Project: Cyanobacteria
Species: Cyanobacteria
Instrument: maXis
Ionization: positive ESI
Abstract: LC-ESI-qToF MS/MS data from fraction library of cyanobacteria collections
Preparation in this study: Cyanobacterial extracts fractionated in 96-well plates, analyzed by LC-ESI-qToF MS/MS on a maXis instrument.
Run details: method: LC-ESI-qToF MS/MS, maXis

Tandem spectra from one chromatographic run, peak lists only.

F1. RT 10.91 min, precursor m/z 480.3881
57.9026(5.37), 142.1574(5.37), 211.9207(5.14), 226.9517(7.65), 242.2834(7.88), 254.2941(5.37), 258.2832(6.74), 411.3548(6.97), 413.2630(8.57), 441.2969(100.00), 442.2985(16.79), 450.4993(6.17), 477.3128(16.10), 478.2333(6.85)

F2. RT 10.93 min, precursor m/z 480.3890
57.0636(10.31), 155.8614(10.71), 226.9560(14.08), 303.2032(12.89), 420.9121(11.70), 434.4449(10.12), 441.2982(100.00), 442.2979(25.99), 443.2990(10.12), 477.3081(11.51), 478.2812(12.50), 478.3253(9.92), 478.7374(11.70), 480.3858(11.70)

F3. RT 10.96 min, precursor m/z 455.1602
100.0756(14.58), 121.0658(14.33), 184.8924(14.33), 228.2300(25.57), 231.0811(13.05), 284.3078(14.58), 315.1607(17.91), 419.2530(13.05), 452.4827(100.00), 452.8174(13.56), 453.1794(14.07), 453.2201(23.53), 453.3060(26.60), 453.4882(42.96)

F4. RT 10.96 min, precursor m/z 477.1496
167.0477(42.31), 184.8920(32.69), 228.2399(35.89), 298.3226(32.06), 303.9522(41.67), 325.0597(30.13), 333.1545(31.42), 441.2748(32.69), 474.4685(100.00), 474.8045(35.89), 475.1060(51.90), 475.1435(44.87), 475.2839(45.51), 475.4651(77.59)

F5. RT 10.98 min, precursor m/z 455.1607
136.1156(15.30), 142.0157(14.56), 161.1158(17.18), 231.1149(16.42), 252.9762(14.93), 253.8728(15.30), 254.9267(14.56), 311.0270(14.93), 412.3051(18.30), 419.7623(14.56), 439.4298(14.56), 452.4818(81.77), 453.2122(15.67), 453.4819(100.00)

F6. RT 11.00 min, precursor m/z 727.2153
158.9646(59.70), 226.9603(59.70), 252.8772(62.82), 269.0293(41.86), 299.1048(36.43), 311.2945(40.33), 312.8591(36.43), 349.1867(37.99), 455.3173(36.43), 527.7985(48.07), 685.4371(100.00), 686.4359(85.28), 716.9899(50.40), 723.5118(49.62)

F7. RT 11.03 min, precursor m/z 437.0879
107.0855(54.11), 184.8917(100.00), 207.2569(52.95), 213.0735(49.42), 252.8880(51.75), 253.1190(50.58), 256.2954(52.95), 286.8583(50.58), 303.2147(52.95), 304.9744(63.54), 320.8868(51.75), 325.2224(51.75), 371.1547(75.26), 377.2386(54.11)

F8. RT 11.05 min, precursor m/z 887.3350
226.9516(27.81), 243.9417(13.33), 287.9512(9.91), 329.1773(13.33), 344.9592(10.67), 346.0172(11.43), 362.9292(14.86), 438.4999(16.58), 442.2740(9.91), 455.3110(100.00), 456.3162(17.91), 457.3201(10.10), 592.8651(9.91), 681.9196(10.10)

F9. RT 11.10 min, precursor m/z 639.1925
135.0148(47.69), 226.9493(55.97), 227.1382(56.88), 231.2086(46.78), 268.9601(49.52), 310.3148(45.86), 312.3094(53.18), 430.9137(50.44), 432.9743(55.97), 489.2511(47.69), 497.2738(44.03), 505.8675(41.27), 569.3179(100.00), 637.4037(59.63)

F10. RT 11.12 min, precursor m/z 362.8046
74.0482(7.81), 90.9710(6.56), 92.9828(8.12), 136.1157(6.87), 158.9628(91.11), 184.8899(8.12), 211.0215(8.59), 226.9521(100.00), 297.0977(7.65), 299.2112(6.72), 360.2175(7.97), 361.1484(23.60), 361.1912(7.34), 361.2383(12.50)

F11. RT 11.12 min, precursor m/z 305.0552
117.0036(21.58), 124.9667(21.58), 151.0935(29.48), 236.9886(19.47), 303.1069(100.00), 303.1365(44.72), 303.1973(24.74)

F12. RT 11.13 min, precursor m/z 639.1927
186.0772(82.56), 199.0954(69.84), 227.9542(69.84), 258.1339(73.02), 265.9598(84.11), 297.1839(69.84), 310.3082(76.20), 322.3859(69.84), 362.9206(92.02), 375.2098(84.11), 394.1781(74.58), 555.2325(100.00), 569.3170(100.00), 571.1113(85.74)

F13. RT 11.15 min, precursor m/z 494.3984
137.0181(10.12), 197.9707(15.61), 226.9496(38.18), 255.2257(10.12), 297.1593(11.60), 312.1760(11.18), 316.9484(10.55), 437.2425(10.34), 455.3115(100.00), 456.3140(26.37), 491.2949(18.57), 491.4595(10.34), 492.3155(16.25), 492.5485(16.04)

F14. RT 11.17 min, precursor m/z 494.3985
158.9629(11.96), 165.0144(7.45), 165.1653(7.45), 179.1251(7.85), 226.9544(29.51), 362.9289(23.00), 384.2244(6.91), 455.3116(100.00), 456.3190(26.73), 463.2722(9.84), 491.2920(15.96), 492.3011(9.57), 492.5513(19.01), 492.7884(12.64)

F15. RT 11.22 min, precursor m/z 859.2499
200.9499(23.30), 226.9507(100.00), 265.9687(43.22), 352.8885(24.27), 381.8285(23.78), 427.2820(39.81), 441.0456(28.65), 441.3030(31.56), 455.3140(25.25), 481.1362(22.81), 483.3302(23.78), 719.8472(24.27), 741.8583(22.33), 856.5076(23.30)

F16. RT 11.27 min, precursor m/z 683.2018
133.1023(62.62), 150.1305(100.00), 151.1301(55.39), 186.0907(73.48), 226.9502(84.30), 227.9581(74.69), 256.0722(65.04), 265.9561(61.45), 310.3116(67.46), 355.0947(62.62), 430.9025(71.06), 577.3924(75.86), 613.3363(85.55), 642.0035(57.81)

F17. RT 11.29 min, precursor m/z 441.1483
185.0418(9.00), 217.1076(9.19), 353.1178(8.02), 353.2338(8.42), 371.1604(13.50), 373.1949(11.15), 399.2368(8.80), 401.2117(8.42), 435.8586(9.58), 438.2434(37.16), 438.5027(100.00), 439.2418(14.48), 439.3413(9.98), 439.5109(31.69)

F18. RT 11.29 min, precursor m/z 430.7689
149.0237(6.57), 158.9670(41.82), 184.8860(6.72), 206.1812(6.41), 226.9532(100.00), 229.9642(8.09), 241.8670(6.72), 309.2788(6.72), 311.2834(8.09), 325.2551(8.55), 346.1587(6.72), 363.9370(6.72), 415.2484(8.40), 416.2600(7.18)

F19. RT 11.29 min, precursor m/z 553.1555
135.0129(6.87), 226.9545(8.81), 254.2828(9.04), 265.9631(7.67), 298.3585(9.95), 408.8541(7.09), 441.2101(13.05), 442.2339(7.43), 482.2648(8.70), 497.2822(100.00), 498.2858(51.03), 499.2887(6.52), 550.6291(13.27), 551.3548(77.10)

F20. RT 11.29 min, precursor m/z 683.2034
150.1293(67.45), 170.0925(38.53), 226.9496(100.00), 249.1516(44.46), 341.0748(40.75), 388.8465(54.11), 447.9082(37.05), 460.8083(37.79), 469.3305(46.68), 515.8871(38.53), 600.5138(35.56), 613.3380(40.75), 613.3896(39.27), 614.3467(77.82)

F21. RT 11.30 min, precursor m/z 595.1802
158.9674(26.48), 226.9518(22.79), 254.2814(22.79), 259.1329(20.23), 430.9170(21.70), 456.8432(22.44), 497.2824(100.00), 498.2857(40.83), 499.3018(19.86), 525.2859(49.63), 526.2940(28.32), 553.3428(37.86), 593.3662(21.32), 593.5936(19.12)

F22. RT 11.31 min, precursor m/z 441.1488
134.0938(10.39), 157.0518(10.39), 184.8845(10.14), 226.9495(11.10), 249.9466(9.90), 316.1553(10.39), 371.1516(16.18), 403.2827(14.01), 438.2458(32.84), 438.5050(100.00), 439.1567(13.76), 439.2236(25.35), 439.3280(16.18), 439.5044(84.78)

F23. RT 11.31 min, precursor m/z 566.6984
98.9858(8.92), 158.0186(7.44), 158.9656(15.70), 198.9802(7.77), 226.9505(100.00), 265.9691(8.92), 294.9340(22.81), 310.3222(7.77), 362.9268(56.69), 363.9280(8.43), 430.9107(52.54), 431.9137(18.85), 522.5594(11.90), 564.6207(12.23)

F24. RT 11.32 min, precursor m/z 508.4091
139.1464(36.65), 200.1025(38.16), 209.1176(42.00), 240.2751(47.35), 256.2602(40.47), 265.9626(40.47), 268.3047(38.16), 422.2170(40.47), 437.2329(78.61), 441.2932(54.98), 469.3300(100.00), 469.5169(45.80), 470.3229(42.00), 506.5573(66.41)

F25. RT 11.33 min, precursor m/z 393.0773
149.0183(17.14), 158.9634(100.00), 175.9400(15.94), 211.2032(17.14), 226.9488(36.66), 252.2009(17.93), 255.9363(18.33), 275.1015(19.93), 326.9934(15.94), 390.1137(15.94), 391.1539(23.90), 391.1862(29.89), 391.2287(15.54), 391.2724(17.93)

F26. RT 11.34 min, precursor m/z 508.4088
119.0488(21.49), 167.0401(23.24), 214.2132(23.24), 254.2841(46.92), 256.2971(32.02), 258.2868(22.36), 419.2115(22.36), 437.2353(30.26), 441.2981(54.81), 442.3039(36.41), 461.2424(26.31), 469.3264(100.00), 470.3268(32.44), 506.5242(29.82)

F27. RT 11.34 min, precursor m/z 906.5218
158.9650(15.88), 226.9522(100.00), 265.9656(11.55), 283.2620(11.34), 294.9411(17.11), 353.2511(10.93), 362.9220(22.47), 430.9166(37.11), 498.8992(10.93), 634.8788(23.30), 702.8610(28.86), 770.8528(26.81), 903.5681(40.21), 904.5708(31.54)

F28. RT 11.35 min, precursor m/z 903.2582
158.9607(14.20), 226.9495(100.00), 242.9239(11.73), 294.9362(15.22), 362.9198(16.46), 430.9091(31.88), 469.3266(15.22), 496.5502(10.08), 498.9032(14.20), 566.8934(14.82), 634.8726(18.31), 702.8755(13.17), 770.8514(21.61), 899.6185(10.08)

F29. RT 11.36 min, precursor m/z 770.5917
165.0116(8.67), 226.1462(10.33), 226.9517(100.00), 294.9406(9.17), 362.9229(27.49), 430.9132(16.00), 431.9103(11.66), 498.9007(26.83), 566.8868(28.00), 634.8756(13.50), 636.4167(9.50), 707.4694(8.33), 768.4761(8.67), 768.8699(8.50)

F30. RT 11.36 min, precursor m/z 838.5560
129.9862(8.95), 158.9637(11.61), 226.9523(100.00), 228.9533(9.12), 362.9246(20.40), 430.9164(20.07), 434.9724(10.11), 469.9186(9.62), 498.8971(9.78), 566.8850(17.91), 634.8701(9.45), 702.8582(11.61), 714.9532(9.12), 770.8505(14.10)
